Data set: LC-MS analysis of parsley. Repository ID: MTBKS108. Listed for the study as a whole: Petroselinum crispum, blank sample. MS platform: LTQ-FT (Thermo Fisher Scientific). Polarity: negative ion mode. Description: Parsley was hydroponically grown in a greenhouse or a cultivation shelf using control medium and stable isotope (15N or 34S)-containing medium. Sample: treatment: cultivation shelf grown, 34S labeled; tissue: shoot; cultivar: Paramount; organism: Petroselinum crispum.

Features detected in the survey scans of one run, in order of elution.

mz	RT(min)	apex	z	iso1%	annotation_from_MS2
533.172	13.34	2.3e7	1	17
695.225	13.37	1.3e6	1	25
1037.343	13.37	2.7e5	1	39
191.056	13.44	1.1e6	1	8
383.119	13.47	1.9e7	1	11
191.056	13.47	1.0e6	1	9
1105.310	13.47	1.7e5	1	39
191.054	13.47	1.3e5	-	-
763.191	13.51	4.1e5	1	28
421.075	13.51	2.9e5	1	15
371.119	13.62	3.6e5	1	12
521.172	13.64	1.1e6	1	16
415.109	13.70	4.5e5	1	12
387.114	13.73	4.3e5	1	12
781.202	13.73	1.6e5	1	23
341.109	13.73	1.3e5	1	13
551.182	13.79	4.6e6	1	17
419.140	13.79	1.8e6	-	-
209.067	13.79	7.0e5	-	-
401.130	13.79	5.5e5	1	13
609.188	13.79	1.5e5	1	23
433.120	13.79	1.4e5	-	-
713.235	13.82	9.2e5	-	-
401.094	13.82	8.1e5	-	-
209.067	13.82	7.1e5	-	-
683.225	13.82	1.4e5	-	-
385.098	13.85	8.9e5	1	12
679.193	13.85	7.2e5	1	23
637.183	13.85	1.9e5	1	22
603.178	13.85	1.4e5	-	-
619.172	13.88	6.4e5	1	22
605.193	13.88	3.9e5	1	26
781.224	13.88	2.4e5	1	32
819.203	13.88	2.4e5	1	40
175.024	13.88	2.1e5	1	8
643.172	13.88	1.8e5	-	-
522.088	13.88	1.7e5	-	-
838.133	13.88	1.4e5	1	26
513.109	13.88	1.4e5	1	27
175.025	13.88	1.3e5	1	12
843.105	13.88	1.3e5	-	-
351.057	13.90	7.9e5	-	-
309.046	13.90	4.2e5	1	14
337.077	13.90	3.7e5	1	12
441.088	13.90	3.7e5	1	13
795.204	13.90	2.3e5	1	25
603.141	13.90	1.3e5	1	24
484.104	13.93	4.6e5	1	16
617.151	13.93	3.6e5	1	19
471.135	13.93	3.1e5	1	18
308.072	13.93	3.0e5	1	9
615.136	13.93	2.1e5	1	23
559.151	13.95	4.4e5	1	21
650.188	13.95	1.4e5	1	18
517.141	13.99	2.6e5	1	18
203.020	14.30	2.4e5	1	7
379.052	14.30	2.4e5	1	12
203.019	14.30	2.2e5	1	8
545.135	14.34	1.1e6	1	16
407.046	14.34	9.4e5	1	12
445.002	14.34	3.1e5	1	14
787.118	14.38	1.6e5	1	29
475.130	14.57	5.3e5	1	13
533.135	14.82	2.8e5	1	18
763.118	14.82	1.3e5	1	27
650.985	14.90	1.6e5	1	20
421.002	14.94	4.0e5	1	13
191.019	15.02	1.9e5	1	6
191.020	15.09	1.9e5	1	6
191.020	15.09	1.5e5	1	7
253.093	15.42	5.7e5	1	8
253.093	15.50	5.7e5	1	8
253.093	15.77	4.0e5	-	-
475.130	15.85	2.5e5	-	-
253.093	15.99	2.1e5	-	-
617.151	20.09	4.3e5	1	19
308.072	20.09	4.2e5	-	-
619.172	20.09	1.9e5	1	23
500.099	20.12	5.4e5	1	13
512.099	20.12	1.5e5	1	17
191.019	20.16	1.5e5	1	9
191.020	20.16	1.4e5	1	9
615.136	20.69	2.3e5	1	20
253.093	20.96	4.3e5	-	-
383.119	20.96	3.2e5	1	13
723.256	20.96	2.7e5	1	28
253.093	21.14	1.6e6	1	5
386.138	21.18	1.8e5	1	5
339.129	21.24	4.0e5	1	12
385.135	21.28	1.8e6	-	-
253.093	21.36	8.1e5	-	-
253.093	21.81	1.6e5	-	-
457.156	22.67	1.7e5	1	16
415.145	23.05	1.6e5	1	13
297.119	23.21	1.4e5	1	10
297.119	23.25	1.4e5	1	10
415.145	23.66	6.4e5	1	11
517.177	23.66	1.4e5	1	16
487.166	23.70	3.7e5	1	17
540.104	24.74	1.8e5	1	17
647.203	24.74	1.5e5	1	23
727.229	24.85	2.7e5	1	30
385.135	24.91	7.4e6	1	10
339.129	24.91	2.0e6	1	10
725.272	24.91	1.9e5	1	28
455.140	24.94	7.1e5	1	16
661.183	25.01	2.9e5	1	24
397.135	25.39	3.1e5	1	13
295.103	25.64	1.8e5	-	-
540.104	26.11	2.4e5	1	16
295.103	26.11	1.9e5	1	10
397.135	26.26	4.0e5	1	13
267.108	26.72	9.4e5	1	7
267.109	27.04	1.5e5	-	-
455.140	27.27	5.4e5	1	16
411.151	27.27	1.4e5	1	18
429.161	27.48	1.3e5	1	13
425.056	27.72	1.9e5	1	14
647.240	27.80	7.4e5	1	22
809.292	27.80	5.9e5	1	34
455.140	27.83	2.2e5	1	15
399.150	28.11	8.6e6	1	11
471.172	28.11	7.8e5	1	17
353.145	28.14	2.2e6	1	10
425.056	28.50	1.6e5	1	12
249.098	28.58	4.9e5	1	9
593.173	28.58	3.7e5	1	24
727.231	28.62	2.0e5	1	26
609.204	28.62	1.9e5	1	25
587.182	28.66	1.2e7	1	24
653.230	28.66	5.5e5	1	26
293.088	28.66	4.0e5	-	-
657.262	28.66	2.3e5	1	27
295.104	28.66	1.5e5	1	9
625.140	28.66	1.3e5	1	17
765.269	28.74	1.4e5	1	28
593.173	29.08	3.4e5	1	21
609.204	29.08	2.7e5	1	24
785.273	29.08	1.3e5	1	34
587.182	29.12	6.1e6	1	23
653.230	29.12	6.9e5	1	26
249.098	29.12	3.0e5	-	-
727.231	29.12	2.5e5	1	24
647.240	29.15	1.2e6	1	26
405.140	29.15	1.6e5	1	15
657.260	29.19	6.4e5	1	25
399.151	29.19	2.7e5	1	12
513.182	29.33	1.7e5	1	19
409.171	29.57	1.6e6	1	13
673.292	29.57	3.2e5	1	26
773.344	29.57	1.6e5	1	33
582.277	29.61	1.5e5	1	20
513.182	29.65	1.3e5	1	19
477.124	29.76	5.9e5	1	17
431.119	29.76	5.0e5	1	17
863.246	29.76	1.7e5	1	33
650.230	29.80	1.5e5	1	24
741.245	29.80	1.4e5	1	30
541.214	29.87	1.4e5	1	26
309.119	29.87	1.3e5	1	11
477.124	30.12	5.8e5	1	16
431.119	30.12	5.2e5	1	15
863.246	30.12	1.9e5	1	33
433.098	30.33	3.4e5	1	17
475.145	30.36	5.1e5	1	19
409.171	30.44	2.1e5	1	14
741.246	30.61	1.3e5	1	31
411.150	30.65	3.6e6	-	-
823.307	30.65	2.3e6	1	30
887.302	30.69	2.5e5	1	33
475.146	30.73	2.9e5	1	18
433.099	30.80	2.3e5	1	17
341.145	30.83	3.2e5	1	12
413.166	30.83	1.5e5	1	16
779.319	30.87	1.4e5	1	34
411.150	30.94	3.5e6	1	13
823.307	30.94	2.2e6	1	30
839.339	31.01	1.6e5	1	34
473.187	31.05	2.2e5	1	16
483.135	31.23	1.7e5	1	16
447.114	31.26	1.4e5	1	16
391.160	32.04	1.5e6	1	13
705.261	32.10	1.3e5	1	28
423.151	32.64	3.5e5	1	15
731.262	32.68	3.2e5	1	26
615.214	32.76	5.0e6	1	26
675.271	32.76	4.7e5	1	24
263.114	32.76	3.6e5	1	9
307.103	32.76	2.6e5	-	-
784.150	32.84	1.4e5	1	23
525.219	32.84	1.4e5	1	20
739.266	33.02	1.5e6	1	31
645.261	33.02	2.6e5	1	23
431.155	33.28	8.2e5	1	16
477.161	33.28	7.2e5	1	17
449.166	33.67	3.0e5	1	17
527.234	33.73	7.6e5	1	20
445.135	33.90	2.0e6	1	16
503.141	33.90	2.9e5	-	-
1057.306	33.94	2.3e5	1	51
611.161	34.00	1.7e6	1	27
653.229	34.04	3.4e5	1	28
519.136	34.04	1.3e5	1	20
891.277	34.15	6.6e5	1	36
903.277	34.15	3.2e5	-	-
881.329	34.18	1.5e5	1	37
813.301	34.22	4.0e6	1	32
481.193	34.22	1.4e5	1	21
803.355	34.25	2.4e5	1	37
413.166	34.28	7.5e6	1	12
367.161	34.31	1.9e6	1	12
817.334	34.31	2.7e5	1	36
781.334	34.31	2.4e5	1	29
887.303	34.31	1.4e5	1	38
675.271	34.41	3.7e5	1	27
667.245	34.52	2.1e5	1	27
299.077	34.55	2.9e5	1	13
539.235	34.55	1.5e5	1	22
323.135	34.58	1.6e5	-	-
599.162	34.62	2.1e5	1	26
417.103	34.82	2.0e6	1	14
741.245	34.82	2.7e5	1	32
835.215	34.82	2.4e5	1	32
323.134	34.86	8.6e5	1	10
647.276	34.86	5.1e5	1	25
623.219	34.90	5.1e5	1	25
711.344	34.94	1.6e5	1	35
687.286	34.94	1.3e5	1	29
433.208	34.97	6.3e5	1	17
609.146	35.06	1.7e5	1	27
433.135	35.32	1.9e5	1	17
595.166	35.42	3.3e5	1	24
293.124	35.49	2.1e5	1	11
673.292	35.56	3.9e5	1	28
379.161	35.56	3.1e5	1	16
425.166	35.60	1.3e6	1	14
455.177	35.60	2.3e5	1	18
863.376	35.63	1.6e5	1	39
325.093	35.84	5.8e5	-	-
457.135	35.90	2.5e5	1	20
325.093	35.93	1.1e6	-	-
977.294	35.97	2.8e5	-	-
785.288	36.04	2.0e5	1	37
751.267	36.04	2.0e5	1	35
505.193	36.04	1.6e5	1	21
941.351	36.08	1.3e5	1	40
647.219	36.14	3.1e5	1	27
705.261	36.14	2.7e5	1	33
507.208	36.14	1.8e5	1	23
651.192	36.17	4.5e6	1	29	C30H35O16-
371.098	36.17	6.6e5	1	14
978.298	36.17	1.4e5	1	32
809.308	36.21	1.5e6	1	36
935.247	36.21	2.0e5	1	43
619.225	36.21	1.6e5	1	25
713.230	36.24	3.3e5	1	34
609.146	36.24	3.2e5	1	29	C27H29O16-
483.208	36.28	2.3e6	1	18
497.151	36.28	5.5e5	1	19
967.425	36.28	4.3e5	1	40
981.368	36.28	1.7e5	1	44
871.345	36.31	2.6e5	1	45
433.208	36.36	1.3e5	1	19
815.204	36.42	1.9e5	1	35
497.187	36.52	3.7e5	1	19
485.178	36.52	3.4e5	1	19
531.183	36.52	1.7e5	1	18
373.150	36.62	2.8e5	1	16
685.161	36.65	1.2e6	1	24
639.156	36.65	6.3e5	1	26
993.253	36.71	2.3e5	1	47
577.178	36.81	1.6e5	1	23
531.172	36.85	1.5e5	1	25
593.150	36.88	3.8e6	1	24
947.246	36.91	1.9e5	1	43
785.192	37.01	7.9e5	1	35
353.088	37.04	4.5e5	1	16
707.183	37.04	3.3e5	1	29
815.297	37.04	2.5e5	1	36
471.151	37.04	1.8e5	1	22
507.208	37.08	8.5e5	1	22
755.240	37.14	5.9e5	1	34
837.340	37.24	2.3e5	1	37
765.245	37.27	1.8e5	1	36
447.150	37.31	6.5e6	1	16
401.145	37.31	1.9e6	1	15
849.303	37.31	3.1e5	1	40
877.298	37.35	1.6e5	1	44
565.250	37.38	7.6e5	1	22
727.245	37.42	9.1e5	1	29
475.146	37.51	1.5e5	1	18
509.224	37.63	6.1e5	1	20
563.234	37.66	8.3e5	1	22
459.151	37.66	1.9e5	1	18
517.229	37.66	1.4e5	1	23
843.330	37.69	1.5e5	1	37
695.145	37.73	2.3e6	1	27
485.224	37.73	7.6e5	1	17
651.157	37.73	1.4e5	1	35
1135.375	37.73	1.3e5	1	49
765.318	37.76	2.6e5	1	33
1021.248	37.76	1.9e5	1	43
439.219	37.76	1.4e5	1	21
651.193	37.82	2.8e5	1	28
439.182	37.82	2.6e5	1	17
829.220	37.82	2.3e5	1	41
437.166	37.82	2.0e5	1	16
325.093	37.85	4.6e5	1	13
433.208	37.85	1.8e5	-	-
725.156	38.16	8.5e6	1	32
583.203	38.16	5.3e5	1	29
681.167	38.16	3.1e5	1	33
511.240	38.16	1.8e5	1	23
519.114	38.16	1.8e5	1	26
433.208	38.19	5.8e5	1	18
1451.324	38.19	1.7e5	1	77
1165.385	38.22	2.0e5	1	60
769.198	38.25	1.3e5	1	35
485.224	38.32	1.4e6	1	19
439.218	38.32	2.5e5	1	19
663.270	38.35	2.3e5	1	26
767.334	38.35	2.1e5	1	34
695.146	38.35	1.3e5	1	32
509.224	38.39	3.2e5	1	19
433.208	38.47	2.4e5	-	-
327.108	38.50	2.7e5	1	13
377.182	38.59	6.4e5	1	15
799.208	38.62	1.4e6	1	33
1023.261	38.62	1.8e5	1	47
457.193	38.71	3.5e5	1	18
499.203	38.74	1.5e5	1	21
769.198	38.85	2.3e5	1	36
431.192	38.89	2.5e6	1	17
427.182	38.89	9.8e5	1	14
381.177	38.89	2.9e5	1	15
883.417	38.89	2.9e5	1	42
879.407	38.89	1.7e5	1	40
507.208	38.92	6.3e5	1	22
531.135	38.92	2.9e5	1	19
1081.342	38.92	2.2e5	1	54
1077.332	38.92	1.5e5	1	44
651.156	38.99	1.8e5	1	29
695.146	39.02	5.3e5	1	27
629.245	39.08	4.2e5	1	25
497.224	39.18	6.2e5	-	-
498.162	39.24	1.9e5	1	20
725.156	39.28	3.7e5	1	29
433.208	39.48	4.2e5	1	19
505.193	39.61	1.9e5	1	23
427.182	39.64	6.4e5	1	17
381.177	39.64	2.0e5	1	16
509.223	39.67	1.8e6	1	20
463.219	39.67	2.2e5	1	21
569.209	39.67	2.1e5	1	24
725.156	39.71	2.8e5	1	31
629.245	39.71	1.6e5	1	29
553.193	39.74	2.0e5	1	28
497.224	39.87	7.5e5	1	19
543.136	39.90	1.6e5	1	22
365.182	39.93	3.5e5	1	16
549.183	40.04	2.8e5	1	21
583.203	40.13	8.9e5	1	26
509.224	40.13	7.5e5	-	-
463.219	40.13	1.5e5	1	22
433.208	40.16	2.3e5	1	18
825.376	40.16	1.6e5	1	37
899.356	40.16	1.3e5	1	39
361.150	40.20	5.9e5	1	14
683.277	40.27	3.1e5	1	30
277.129	40.31	1.9e5	-	-
781.146	40.35	1.1e6	1	28
735.272	40.35	2.6e5	1	32
753.282	40.45	6.3e5	1	32
477.162	40.45	2.4e5	1	19
733.220	40.53	4.0e5	1	28
277.129	40.53	3.7e5	1	11
785.345	40.53	2.4e5	1	32
811.194	40.53	2.2e5	1	31
411.093	40.53	1.6e5	1	16
323.135	40.53	1.5e5	1	14
643.245	40.56	4.0e6	1	26
667.282	40.56	3.3e5	1	25
321.119	40.56	1.5e5	-	-
759.329	40.60	2.8e5	1	31
497.224	40.63	2.3e5	1	18
783.330	40.63	1.9e5	1	36
483.209	40.63	1.4e5	1	20
811.156	40.70	9.9e5	1	31
737.287	40.73	3.0e5	1	31
547.240	40.79	1.3e5	1	27
461.166	40.85	1.1e6	1	17
415.161	40.85	2.8e5	1	16
499.240	40.98	5.3e5	1	20
507.208	41.05	6.1e5	1	20
901.392	41.05	1.5e5	1	39
439.182	41.09	1.2e6	1	15
879.371	41.09	1.9e5	1	38
785.345	41.13	2.1e5	1	31
511.146	41.13	1.7e5	1	24
391.161	41.16	4.1e5	1	13
